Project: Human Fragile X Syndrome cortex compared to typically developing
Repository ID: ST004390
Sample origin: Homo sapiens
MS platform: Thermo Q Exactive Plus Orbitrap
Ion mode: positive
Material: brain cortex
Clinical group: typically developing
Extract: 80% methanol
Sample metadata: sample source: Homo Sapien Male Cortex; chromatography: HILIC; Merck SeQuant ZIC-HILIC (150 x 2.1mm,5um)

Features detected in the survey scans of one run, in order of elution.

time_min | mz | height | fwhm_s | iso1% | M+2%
12.72 | 136.084 | 6.4e4 | 52 | - | -
12.75 | 884.735 | 1.1e5 | 12 | - | -
12.75 | 94.066 | 1.1e5 | 60 | - | -
12.77 | 210.109 | 3.8e5 | 33 | - | -
12.77 | 185.069 | 2.3e5 | 28 | - | -
12.77 | 779.336 | 8.4e4 | 16 | - | -
12.77 | 933.997 | 7.6e4 | 22 | - | -
12.80 | 250.051 | 2.5e5 | 38 | - | -
12.80 | 231.069 | 5.8e4 | 13 | - | -
12.85 | 255.097 | 5.0e5 | 38 | - | -
12.85 | 234.077 | 3.2e5 | 70 | - | -
12.85 | 271.143 | 1.2e5 | 44 | - | -
12.85 | 105.074 | 4.7e4 | 13 | - | -
12.87 | 209.075 | 2.1e5 | 38 | - | -
12.87 | 267.059 | 7.8e4 | 33 | - | -
12.87 | 249.067 | 7.7e4 | 17 | - | -
12.87 | 116.062 | 6.8e4 | 13 | - | -
12.87 | 143.040 | 5.7e4 | 30 | - | -
12.87 | 225.052 | 5.2e4 | 7 | - | -
12.89 | 884.523 | 1.0e5 | 17 | - | -
12.92 | 651.640 | 1.4e5 | 10 | - | -
12.92 | 164.930 | 7.1e4 | 10 | - | -
12.94 | 142.948 | 9.0e4 | 32 | - | -
12.94 | 659.516 | 7.8e4 | 15 | - | -
12.94 | 112.095 | 6.2e4 | 61 | - | -
12.94 | 148.097 | 5.8e4 | 68 | - | -
12.97 | 933.719 | 1.9e5 | 22 | - | -
12.97 | 183.186 | 8.0e4 | 28 | - | -
12.97 | 114.055 | 5.7e4 | 13 | - | -
12.99 | 933.551 | 1.1e5 | 15 | 94 | -
12.99 | 691.252 | 6.5e4 | 12 | - | -
13.02 | 189.171 | 7.2e4 | 35 | - | -
13.02 | 884.734 | 7.1e4 | 12 | - | -
13.02 | 251.160 | 6.4e4 | 16 | - | -
13.02 | 142.086 | 6.1e4 | 15 | - | -
13.02 | 150.058 | 5.3e4 | 10 | - | -
13.02 | 105.070 | 5.1e4 | 22 | - | -
13.04 | 660.055 | 1.2e5 | 33 | - | -
13.04 | 769.060 | 8.4e4 | 15 | - | -
13.04 | 220.925 | 6.2e4 | 16 | - | -
13.06 | 988.761 | 1.5e5 | 16 | - | -
13.06 | 651.128 | 1.4e5 | 35 | - | -
13.06 | 118.091 | 5.1e4 | 28 | - | -
13.09 | 175.142 | 1.7e5 | 9 | - | -
13.09 | 110.060 | 6.6e4 | 30 | - | -
13.11 | 612.767 | 1.6e5 | 10 | - | -
13.11 | 933.831 | 1.2e5 | 12 | - | -
13.11 | 175.043 | 7.7e4 | 28 | - | -
13.11 | 314.268 | 5.0e4 | 10 | - | -
13.14 | 659.979 | 1.0e5 | 29 | - | -
13.14 | 253.096 | 5.7e4 | 20 | - | -
13.16 | 238.115 | 2.7e5 | 28 | - | -
13.16 | 213.075 | 2.1e5 | 22 | - | -
13.16 | 988.701 | 1.3e5 | 30 | - | -
13.16 | 988.822 | 9.7e4 | 13 | - | -
13.16 | 131.101 | 8.9e4 | 29 | - | -
13.16 | 213.066 | 6.2e4 | 20 | - | -
13.16 | 163.054 | 5.8e4 | 17 | - | -
13.16 | 116.062 | 5.3e4 | 7 | - | -
13.18 | 175.125 | 6.1e5 | 25 | - | -
13.18 | 157.108 | 2.4e5 | 28 | - | -
13.18 | 114.103 | 1.6e5 | 26 | - | -
13.18 | 146.081 | 6.1e4 | 29 | - | -
13.21 | 175.129 | 3.2e5 | 29 | - | -
13.21 | 175.095 | 1.4e5 | 26 | - | -
13.21 | 259.063 | 7.6e4 | 19 | - | -
13.21 | 98.060 | 7.2e4 | 35 | - | -
13.21 | 115.095 | 5.3e4 | 14 | - | -
13.23 | 219.083 | 5.1e5 | 25 | - | -
13.23 | 349.230 | 4.9e5 | 14 | - | -
13.23 | 651.206 | 1.2e5 | 20 | - | -
13.23 | 127.087 | 5.4e4 | 35 | - | -
13.26 | 371.212 | 4.0e5 | 16 | 17 | -
13.26 | 179.090 | 2.1e5 | 25 | - | -
13.26 | 235.056 | 1.5e5 | 22 | - | -
13.26 | 371.200 | 1.4e5 | 16 | - | -
13.26 | 393.194 | 1.2e5 | 16 | - | -
13.26 | 612.693 | 7.4e4 | 14 | - | -
13.26 | 180.138 | 5.2e4 | 12 | - | -
13.26 | 217.107 | 4.4e4 | 17 | - | -
13.28 | 112.087 | 1.6e5 | 42 | - | -
13.28 | 219.070 | 1.3e5 | 23 | - | -
13.28 | 393.181 | 1.2e5 | 17 | - | -
13.28 | 292.198 | 1.2e5 | 25 | - | -
13.28 | 180.074 | 7.1e4 | 19 | - | -
13.30 | 260.172 | 2.6e5 | 25 | - | -
13.30 | 659.593 | 1.3e5 | 23 | - | -
13.30 | 705.055 | 1.3e5 | 36 | - | -
13.30 | 769.057 | 9.6e4 | 13 | - | -
13.30 | 237.081 | 7.4e4 | 20 | - | -
13.30 | 415.176 | 5.1e4 | 13 | - | -
13.33 | 175.106 | 1.5e5 | 29 | - | -
13.35 | 122.076 | 2.5e5 | 23 | - | -
13.35 | 286.237 | 5.9e4 | 12 | - | -
13.38 | 988.585 | 9.7e4 | 17 | - | -
13.38 | 241.065 | 8.1e4 | 23 | - | -
13.38 | 308.091 | 5.5e4 | 89 | - | -
13.38 | 150.058 | 4.8e4 | 9 | - | -
13.40 | 252.163 | 7.5e4 | 17 | - | -
13.43 | 705.222 | 1.4e5 | 20 | - | -
13.43 | 933.608 | 9.1e4 | 29 | - | -
13.43 | 143.154 | 4.3e4 | 89 | - | -
13.47 | 175.097 | 7.2e4 | 14 | - | -
13.47 | 213.094 | 4.0e4 | 7 | - | -
13.52 | 988.469 | 6.3e4 | 10 | - | -
13.55 | 101.116 | 4.6e4 | 12 | - | -
13.57 | 884.629 | 6.5e4 | 9 | - | -
13.57 | 99.092 | 5.0e4 | 36 | - | -
13.57 | 297.242 | 4.5e4 | 39 | - | -
13.57 | 217.107 | 4.1e4 | 10 | - | -
13.60 | 220.925 | 9.1e4 | 80 | - | -
13.60 | 933.552 | 8.2e4 | 12 | - | -
13.60 | 181.031 | 4.9e4 | 174 | - | -
13.60 | 202.217 | 4.1e4 | 39 | - | -
13.62 | 251.200 | 5.6e4 | 102 | - | -
13.62 | 139.075 | 3.6e4 | 10 | - | -
13.64 | 124.044 | 4.8e4 | 16 | - | -
13.64 | 133.105 | 4.2e4 | 12 | - | -
13.64 | 92.058 | 3.6e4 | 7 | - | -
13.67 | 145.134 | 4.8e4 | 22 | - | -
13.67 | 164.067 | 3.9e4 | 28 | - | -
13.69 | 714.891 | 7.6e4 | 48 | - | -
13.69 | 988.585 | 7.0e4 | 9 | - | -
13.72 | 714.474 | 7.9e4 | 12 | - | -
13.72 | 144.113 | 5.7e4 | 18 | - | -
13.72 | 163.054 | 4.1e4 | 26 | - | -
13.74 | 124.076 | 4.1e4 | 47 | - | -
13.77 | 201.973 | 4.7e4 | 77 | - | -
13.77 | 166.123 | 3.9e4 | 32 | - | -
13.79 | 156.050 | 3.7e4 | 23 | - | -
13.81 | 112.076 | 3.8e4 | 64 | - | -
13.81 | 137.025 | 3.8e4 | 31 | - | -
13.84 | 988.642 | 5.8e4 | 20 | - | -
13.84 | 140.126 | 5.1e4 | 16 | - | -
13.84 | 243.185 | 3.9e4 | 19 | - | -
13.84 | 184.073 | 3.9e4 | 12 | - | -
13.84 | 141.051 | 3.1e4 | 19 | - | -
13.86 | 152.107 | 4.8e4 | 32 | - | -
13.86 | 212.106 | 4.5e4 | 32 | - | -
13.86 | 140.004 | 4.3e4 | 159 | - | -
13.86 | 109.076 | 4.1e4 | 12 | - | -
13.86 | 183.102 | 3.7e4 | 15 | - | -
13.89 | 159.075 | 4.2e4 | 19 | - | -
13.91 | 988.585 | 7.7e4 | 18 | - | -
13.91 | 118.091 | 5.3e4 | 82 | - | -
13.91 | 164.115 | 3.3e4 | 12 | - | -
13.94 | 389.345 | 3.6e4 | 10 | - | -
13.94 | 136.112 | 3.3e4 | 13 | - | -
13.96 | 189.171 | 5.9e4 | 167 | - | -
13.96 | 174.149 | 4.1e4 | 12 | - | -
13.96 | 98.060 | 3.4e4 | 18 | - | -
13.96 | 120.066 | 3.3e4 | 10 | - | -
13.98 | 154.948 | 4.5e4 | 164 | - | -
13.98 | 134.118 | 4.3e4 | 28 | - | -
13.98 | 130.142 | 3.0e4 | 18 | - | -
14.01 | 182.009 | 3.6e4 | 25 | - | -
14.01 | 166.046 | 3.6e4 | 31 | - | -
14.01 | 186.185 | 3.3e4 | 18 | - | -
14.03 | 933.829 | 7.6e4 | 12 | - | -
14.06 | 305.218 | 7.9e4 | 57 | - | -
14.06 | 144.102 | 3.3e4 | 32 | - | -
14.06 | 374.903 | 3.3e4 | 9 | - | -
14.08 | 133.086 | 4.2e4 | 22 | - | -
14.08 | 272.185 | 3.8e4 | 22 | - | -
14.11 | 212.084 | 5.0e4 | 48 | - | -
14.11 | 124.044 | 3.4e4 | 10 | - | -
14.13 | 163.054 | 3.7e4 | 26 | - | -
14.18 | 238.167 | 3.8e4 | 29 | - | -
14.18 | 136.087 | 3.3e4 | 9 | - | -
14.18 | 251.070 | 3.3e4 | 20 | - | -
14.20 | 934.053 | 5.8e4 | 9 | - | -
14.25 | 325.143 | 4.4e4 | 20 | - | -
14.25 | 89.108 | 3.5e4 | 16 | - | -
14.28 | 125.020 | 4.2e4 | 82 | - | -
14.28 | 259.950 | 3.5e4 | 15 | - | -
14.28 | 234.185 | 3.4e4 | 15 | - | -
14.28 | 118.069 | 3.1e4 | 16 | - | -
14.30 | 172.146 | 3.6e4 | 32 | - | -
14.30 | 164.115 | 3.4e4 | 25 | - | -
14.30 | 271.226 | 3.3e4 | 31 | - | -
14.33 | 212.105 | 4.9e4 | 63 | - | -
14.33 | 220.133 | 3.6e4 | 26 | - | -
14.35 | 933.663 | 6.6e4 | 19 | - | -
14.35 | 297.242 | 4.3e4 | 13 | - | -
14.35 | 126.055 | 3.7e4 | 54 | - | -
14.35 | 101.071 | 3.1e4 | 7 | - | -
14.37 | 243.185 | 6.1e4 | 23 | - | -
14.37 | 172.097 | 4.6e4 | 41 | - | -
14.37 | 166.123 | 4.4e4 | 45 | - | -
14.40 | 180.067 | 4.1e4 | 98 | - | -
14.40 | 124.044 | 3.9e4 | 23 | - | -
14.40 | 155.107 | 3.5e4 | 39 | - | -
14.40 | 181.122 | 3.2e4 | 9 | - | -
14.40 | 420.331 | 3.2e4 | 18 | - | -
14.42 | 161.132 | 3.7e4 | 15 | - | -
14.45 | 933.606 | 7.8e4 | 13 | - | -
14.45 | 150.058 | 5.5e4 | 98 | - | -
14.45 | 85.077 | 4.8e4 | 64 | - | -
14.47 | 215.154 | 3.1e5 | 7 | 17 | -
14.47 | 136.112 | 4.4e4 | 115 | - | -
14.47 | 192.138 | 3.9e4 | 23 | - | -
14.47 | 169.086 | 3.9e4 | 20 | - | -
14.50 | 98.072 | 3.1e4 | 15 | - | -
14.52 | 933.885 | 8.0e4 | 10 | - | -
14.52 | 140.126 | 3.9e4 | 39 | - | -
14.52 | 107.086 | 3.8e4 | 107 | - | -
14.55 | 137.025 | 4.4e4 | 28 | - | -
14.55 | 89.108 | 4.1e4 | 39 | - | -
14.55 | 139.087 | 2.8e4 | 15 | - | -
14.57 | 118.083 | 5.2e4 | 121 | - | -
14.57 | 126.091 | 3.9e4 | 13 | - | -
14.57 | 154.123 | 3.2e4 | 19 | - | -
14.59 | 238.167 | 3.8e4 | 15 | - | -
14.62 | 193.095 | 4.3e4 | 75 | - | -
14.62 | 202.922 | 4.3e4 | 38 | - | -
14.62 | 130.142 | 3.2e4 | 16 | - | -
14.64 | 141.051 | 3.6e4 | 28 | - | -
14.67 | 166.046 | 3.6e4 | 32 | - | -
14.67 | 259.950 | 2.8e4 | 13 | - | -
14.69 | 164.067 | 3.6e4 | 23 | - | -
14.69 | 144.102 | 3.2e4 | 18 | - | -
14.69 | 161.132 | 3.1e4 | 10 | - | -
14.72 | 217.107 | 5.5e4 | 86 | - | -
14.74 | 136.950 | 3.6e4 | 45 | - | -
14.79 | 150.091 | 4.2e4 | 9 | - | -
14.79 | 138.091 | 3.5e4 | 23 | - | -
14.81 | 325.143 | 3.6e4 | 23 | - | -
14.84 | 257.967 | 3.3e4 | 15 | - | -
14.86 | 249.185 | 3.5e4 | 23 | - | -
14.89 | 275.207 | 9.1e4 | 50 | - | -
14.89 | 242.175 | 4.4e4 | 82 | - | -
14.91 | 933.774 | 5.6e4 | 16 | - | -
14.91 | 169.134 | 4.3e4 | 98 | - | -
14.91 | 251.070 | 3.8e4 | 41 | - | -
14.91 | 129.070 | 3.7e4 | 38 | - | -
14.91 | 168.138 | 3.5e4 | 34 | - | -
14.91 | 118.069 | 3.2e4 | 23 | - | -
14.93 | 181.122 | 3.2e4 | 22 | - | -
14.96 | 97.065 | 4.7e4 | 91 | - | -
14.96 | 153.091 | 3.9e4 | 54 | - | -
14.96 | 130.142 | 3.4e4 | 9 | - | -
14.96 | 73.077 | 3.3e4 | 12 | - | -
14.98 | 933.664 | 7.2e4 | 23 | - | -
14.98 | 98.072 | 4.3e4 | 96 | - | -
14.98 | 155.118 | 3.9e4 | 20 | - | -
14.98 | 169.097 | 3.8e4 | 41 | - | -
14.98 | 123.117 | 3.7e4 | 51 | - | -
14.98 | 92.058 | 3.6e4 | 20 | - | -
15.01 | 118.091 | 4.9e4 | 39 | - | -
15.01 | 174.149 | 3.4e4 | 44 | - | -
15.03 | 319.234 | 3.8e4 | 19 | - | -
15.06 | 180.138 | 4.5e4 | 42 | - | -
15.06 | 137.025 | 4.0e4 | 45 | - | -
15.06 | 536.165 | 3.5e4 | 35 | - | -
15.08 | 933.716 | 5.0e4 | 18 | - | -
15.08 | 126.091 | 4.1e4 | 35 | - | -
15.08 | 420.331 | 4.0e4 | 28 | - | -
15.08 | 98.060 | 3.8e4 | 51 | - | -
15.11 | 223.096 | 4.5e4 | 16 | - | -
15.11 | 133.105 | 4.2e4 | 13 | - | -
15.11 | 201.973 | 3.1e4 | 16 | - | -
15.13 | 220.133 | 4.4e4 | 44 | - | -
15.13 | 125.020 | 3.9e4 | 12 | - | -
15.13 | 249.185 | 3.4e4 | 47 | - | -
15.15 | 180.102 | 3.6e4 | 29 | - | -
15.20 | 133.086 | 4.1e4 | 72 | - | -
15.23 | 226.180 | 3.5e4 | 16 | - | -
15.23 | 121.065 | 3.1e4 | 10 | - | -
15.25 | 933.774 | 8.4e4 | 15 | - | -
15.25 | 272.185 | 4.5e4 | 51 | - | -
15.28 | 212.105 | 4.6e4 | 9 | - | -
15.28 | 173.081 | 4.3e4 | 15 | - | -
15.35 | 166.046 | 4.0e4 | 37 | - | -
15.35 | 144.102 | 3.9e4 | 53 | - | -
15.37 | 164.115 | 4.7e4 | 48 | - | -
15.37 | 838.147 | 3.5e4 | 12 | - | -
15.37 | 88.113 | 3.4e4 | 15 | - | -
15.37 | 149.096 | 3.3e4 | 16 | - | -
15.40 | 164.067 | 3.5e4 | 16 | - | -
15.42 | 297.242 | 5.4e4 | 61 | - | -
15.42 | 365.207 | 4.2e4 | 105 | - | -
15.42 | 152.107 | 4.0e4 | 58 | - | -
15.42 | 153.091 | 3.5e4 | 22 | - | -
15.42 | 256.933 | 2.8e4 | 10 | - | -
15.45 | 202.922 | 4.3e4 | 89 | - | -
15.45 | 251.070 | 3.7e4 | 20 | - | -
15.45 | 257.968 | 3.7e4 | 19 | - | -
15.45 | 142.159 | 3.4e4 | 10 | - | -
15.47 | 272.185 | 4.7e4 | 6 | - | -
15.47 | 133.105 | 3.8e4 | 13 | - | -
15.47 | 256.983 | 3.1e4 | 6 | - | -
15.50 | 137.071 | 4.2e4 | 12 | - | -
15.50 | 122.097 | 3.2e4 | 6 | - | -
15.52 | 92.058 | 4.1e4 | 12 | - | -
15.52 | 172.146 | 3.2e4 | 26 | - | -
15.52 | 73.085 | 3.1e4 | 19 | - | -
15.52 | 311.945 | 3.0e4 | 12 | - | -
15.54 | 138.091 | 3.8e4 | 18 | - | -
15.57 | 187.144 | 3.0e4 | 19 | - | -
15.62 | 132.077 | 6.1e5 | 6 | - | -
15.62 | 73.077 | 4.4e4 | 29 | - | -
15.62 | 155.107 | 4.1e4 | 44 | - | -
15.62 | 136.076 | 4.0e4 | 69 | - | -
15.62 | 141.051 | 3.7e4 | 19 | - | -
15.62 | 99.056 | 3.6e4 | 19 | - | -
15.64 | 212.105 | 5.2e4 | 22 | - | -
15.64 | 203.052 | 3.8e4 | 41 | - | -
15.64 | 169.086 | 3.6e4 | 12 | - | -
15.64 | 143.154 | 3.4e4 | 12 | - | -
15.64 | 168.138 | 3.3e4 | 28 | - | -
15.64 | 215.094 | 3.0e4 | 15 | - | -
15.67 | 127.123 | 5.5e4 | 19 | - | -
15.67 | 156.042 | 4.9e4 | 31 | - | -
15.67 | 155.118 | 4.2e4 | 13 | - | -
15.67 | 123.117 | 4.0e4 | 20 | - | -
15.67 | 272.185 | 3.8e4 | 18 | - | -
15.67 | 115.964 | 3.7e4 | 82 | - | -
15.67 | 325.143 | 3.1e4 | 13 | - | -
15.69 | 137.107 | 3.5e4 | 15 | - | -
15.71 | 212.087 | 5.6e4 | 104 | - | -
15.71 | 129.048 | 5.5e4 | 26 | - | -
15.71 | 122.097 | 4.7e4 | 13 | - | -
15.71 | 144.066 | 4.0e4 | 41 | - | -
15.71 | 174.149 | 3.6e4 | 22 | - | -
15.71 | 220.133 | 3.3e4 | 23 | - | -
15.76 | 933.830 | 4.6e4 | 12 | - | -
15.76 | 256.984 | 3.6e4 | 13 | - | -
15.76 | 208.133 | 3.2e4 | 35 | - | -
15.79 | 88.079 | 4.1e4 | 42 | - | -
15.79 | 242.175 | 3.7e4 | 20 | - | -
15.79 | 151.075 | 3.0e4 | 16 | - | -
15.81 | 152.107 | 4.5e4 | 12 | - | -
15.81 | 154.123 | 3.8e4 | 56 | - | -
15.84 | 132.077 | 4.6e5 | 6 | - | -
15.84 | 125.020 | 4.0e4 | 39 | - | -
15.84 | 131.064 | 3.5e4 | 9 | - | -
15.86 | 137.071 | 3.7e4 | 42 | - | -
15.86 | 155.107 | 3.6e4 | 7 | - | -
15.89 | 213.138 | 4.7e4 | 22 | - | -
15.89 | 119.040 | 4.2e4 | 53 | - | -
15.89 | 280.096 | 3.7e4 | 13 | - | -
15.91 | 452.880 | 3.4e4 | 7 | - | -
15.91 | 155.118 | 2.9e4 | 13 | - | -
15.93 | 383.217 | 3.3e4 | 23 | - | -
15.96 | 149.096 | 3.6e4 | 29 | - | -
15.98 | 154.086 | 4.9e4 | 129 | - | -
15.98 | 164.115 | 3.3e4 | 18 | - | -
16.01 | 141.102 | 3.7e4 | 34 | - | -
16.06 | 137.025 | 3.9e4 | 26 | - | -
16.06 | 142.159 | 3.3e4 | 26 | - | -
16.08 | 129.070 | 3.5e4 | 16 | - | -
16.08 | 172.146 | 3.3e4 | 15 | - | -
16.08 | 100.040 | 3.0e4 | 29 | - | -
16.10 | 74.099 | 4.1e4 | 22 | - | -
16.10 | 85.051 | 3.4e4 | 16 | - | -
16.10 | 145.985 | 2.9e4 | 6 | - | -
16.13 | 182.009 | 2.8e4 | 9 | - | -
16.15 | 400.243 | 2.8e4 | 9 | - | -
16.18 | 136.950 | 3.0e4 | 16 | - | -
16.20 | 154.086 | 3.6e4 | 9 | - | -
16.20 | 186.149 | 2.8e4 | 16 | - | -
16.23 | 308.091 | 3.9e4 | 26 | - | -
16.23 | 166.123 | 3.8e4 | 26 | - | -
16.23 | 226.180 | 3.6e4 | 25 | - | -
16.23 | 88.079 | 3.2e4 | 9 | - | -
16.25 | 536.164 | 3.4e4 | 19 | - | -
16.32 | 104.107 | 4.8e5 | 9 | - | -
16.32 | 137.107 | 4.0e4 | 20 | - | -
16.32 | 144.102 | 3.7e4 | 20 | - | -
